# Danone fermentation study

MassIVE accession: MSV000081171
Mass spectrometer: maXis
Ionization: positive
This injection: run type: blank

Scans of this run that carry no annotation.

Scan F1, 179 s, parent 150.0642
strong (>30%): 135.106 105.032 106.038
medium (5-30%): 132.002 95.052 104.013 120.080 134.097 131.001

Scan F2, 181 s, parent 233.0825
strong (>30%): 233.079
medium (5-30%): 209.067 105.032 97.052 215.018 188.995 210.948 104.980 193.026 178.999
weak (<5%): 209.982 171.075 208.949 212.982 195.019 231.052 149.939 191.021 192.960 215.044 121.965

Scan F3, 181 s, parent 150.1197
strong (>30%): 105.034 135.102 146.013 140.048 113.963
medium (5-30%): 134.087 136.107 106.043 122.020 126.936 128.021

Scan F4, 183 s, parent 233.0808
strong (>30%): 215.022 105.033 161.002 204.934 168.071 222.085 181.039 155.980 149.940

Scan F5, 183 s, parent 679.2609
strong (>30%): 365.134 337.104
medium (5-30%): 366.140 338.107 192.900 367.142 220.020 157.819 401.800 267.054
weak (<5%): 537.560 602.436 287.031 520.814 573.786 614.081 381.923 550.864 641.982

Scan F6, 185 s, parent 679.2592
strong (>30%): 365.135 337.102 366.134
medium (5-30%): 338.113 337.070 233.015 499.593 317.863
weak (<5%): 105.032 226.945 267.059 528.942 337.149 352.140

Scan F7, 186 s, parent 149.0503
strong (>30%): 105.034
medium (5-30%): 135.106

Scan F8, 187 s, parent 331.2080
strong (>30%): 149.060
medium (5-30%): 331.207 150.066 105.029 311.029 178.047 211.074 179.041 262.032 160.992 285.957 284.059
weak (<5%): 329.212 169.018 227.073

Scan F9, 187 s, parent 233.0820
strong (>30%): 105.033 210.959 218.068 133.056 211.090 150.079 105.019 222.028 209.063 120.045 216.157 215.020

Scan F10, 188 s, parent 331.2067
strong (>30%): 331.208 149.061
medium (5-30%): 150.062 212.878 329.195 307.998
weak (<5%): 111.117 243.023 305.032 98.988 266.906 236.100 306.891

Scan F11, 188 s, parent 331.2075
strong (>30%): 331.209 149.058
medium (5-30%): 105.034 150.066
weak (<5%): 307.038 165.050 329.195 86.098 149.010

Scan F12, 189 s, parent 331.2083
strong (>30%): 331.209 149.059
medium (5-30%): 329.197 150.062
weak (<5%): 105.036 197.808 158.992 329.094 89.061

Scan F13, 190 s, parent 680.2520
strong (>30%): 365.133 337.104 366.138
medium (5-30%): 338.112 367.146 380.886 552.483
weak (<5%): 218.066 466.467 554.344 206.219

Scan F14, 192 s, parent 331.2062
strong (>30%): 149.059 331.208
medium (5-30%): 329.191 197.013 149.083 262.171 149.028 324.150
weak (<5%): 292.916 311.915 250.943 257.142 105.028 128.967 286.850

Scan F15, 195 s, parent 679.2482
strong (>30%): 365.135 337.104
medium (5-30%): 366.137 338.105 365.075
weak (<5%): 367.138

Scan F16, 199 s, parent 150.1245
strong (>30%): 150.127
medium (5-30%): 105.034 135.104
weak (<5%): 134.094 136.108 132.967 90.970 106.040 77.039 87.957 97.989 140.029

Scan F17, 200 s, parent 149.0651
strong (>30%): 105.034
medium (5-30%): 131.999 122.083 130.059 135.104 124.999 141.128 130.007 120.076

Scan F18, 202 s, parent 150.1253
strong (>30%): 150.128
medium (5-30%): 135.106 105.029 124.032
weak (<5%): 95.051 122.014 122.095

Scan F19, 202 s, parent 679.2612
strong (>30%): 365.136 337.105 366.139
medium (5-30%): 338.108 367.143 312.668
weak (<5%): 527.927 579.382

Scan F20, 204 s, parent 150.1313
strong (>30%): 150.128
medium (5-30%): 135.103 105.032
weak (<5%): 77.038 131.988

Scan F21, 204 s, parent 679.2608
strong (>30%): 365.136 337.101
medium (5-30%): 366.136 367.140
weak (<5%): 338.089 415.048

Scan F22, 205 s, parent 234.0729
strong (>30%): 217.082 117.998 105.033 119.052 84.961 234.077 170.918 165.042 184.041 137.984 164.995

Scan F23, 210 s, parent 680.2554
strong (>30%): 365.134 337.103
medium (5-30%): 366.140 367.137
weak (<5%): 338.116

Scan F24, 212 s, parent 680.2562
strong (>30%): 365.137 337.104
medium (5-30%): 366.138 338.104
weak (<5%): 619.061 337.021

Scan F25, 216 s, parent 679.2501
strong (>30%): 365.136 337.105
medium (5-30%): 366.136 338.091
weak (<5%): 280.963 298.939

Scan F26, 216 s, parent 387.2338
strong (>30%): 387.236
medium (5-30%): 115.963 247.016 255.068 385.223 334.109 160.992 276.914 322.855 357.000 325.333 333.205 331.214 383.862

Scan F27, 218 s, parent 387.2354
strong (>30%): 387.233
medium (5-30%): 379.039 343.969 250.935 194.953 280.870 319.037 190.924 186.044 268.997 194.876 368.269 267.020 385.232 365.903 334.108 363.004

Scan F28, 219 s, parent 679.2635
strong (>30%): 365.136 337.104
medium (5-30%): 366.140 338.107 401.269 438.984
weak (<5%): 366.025 421.087 433.378 365.051

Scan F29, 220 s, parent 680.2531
strong (>30%): 365.135 337.104
medium (5-30%): 366.135 338.117 367.141 412.372 518.668
weak (<5%): 337.065 468.876 253.879 337.920

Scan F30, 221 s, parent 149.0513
strong (>30%): 105.035
medium (5-30%): 78.044 135.103 95.036 105.001

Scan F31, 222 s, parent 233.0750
strong (>30%): 233.078
medium (5-30%): 209.063 105.035 187.109 215.029 198.163 218.068
weak (<5%): 228.955 210.973 162.119 206.975 168.991

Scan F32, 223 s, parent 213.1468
strong (>30%): 213.147
medium (5-30%): 85.865 132.900 106.020 140.989 84.960 110.997 170.944 96.053 102.968 139.057 150.065 210.928 106.039 129.979 125.989 136.086 130.084
weak (<5%): 82.945

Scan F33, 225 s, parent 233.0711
strong (>30%): 150.987 225.048 210.964 164.934 105.034 190.966 207.976 143.038 160.992 197.009 212.909

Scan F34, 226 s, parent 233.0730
strong (>30%): 105.034 197.010 197.033 200.017 215.021 209.062
medium (5-30%): 124.085 161.100

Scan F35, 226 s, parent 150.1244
strong (>30%): 150.127
medium (5-30%): 105.033 135.106
weak (<5%): 95.052 115.118 148.023 134.097 89.062 132.002

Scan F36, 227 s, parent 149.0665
strong (>30%): 105.035
medium (5-30%): 134.094 84.963

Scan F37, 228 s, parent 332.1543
strong (>30%): 149.060
medium (5-30%): 150.057 89.062 175.153 215.012 161.094 171.194
weak (<5%): 154.974 293.070 149.034 179.995 229.874 206.997 285.059 174.988

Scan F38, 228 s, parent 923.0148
strong (>30%): 923.009 677.975 789.990 565.966
medium (5-30%): 321.933 790.991 247.934 453.949 678.994 339.936 657.977 337.104 320.911 675.977 433.940 431.946 454.923 658.966 563.975 175.988 473.948 789.899 921.500 678.950 570.961 229.923 266.924 451.951 719.200 185.950 382.398 708.716 234.964 337.952 460.021 233.087

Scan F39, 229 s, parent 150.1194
strong (>30%): 105.035 135.103
medium (5-30%): 83.068 134.097 120.082 106.041 138.046 107.041

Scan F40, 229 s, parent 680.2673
strong (>30%): 365.136 337.105 366.138
medium (5-30%): 338.110 339.109 367.128 365.084 142.935 220.959 83.027
weak (<5%): 365.048 624.792 267.010
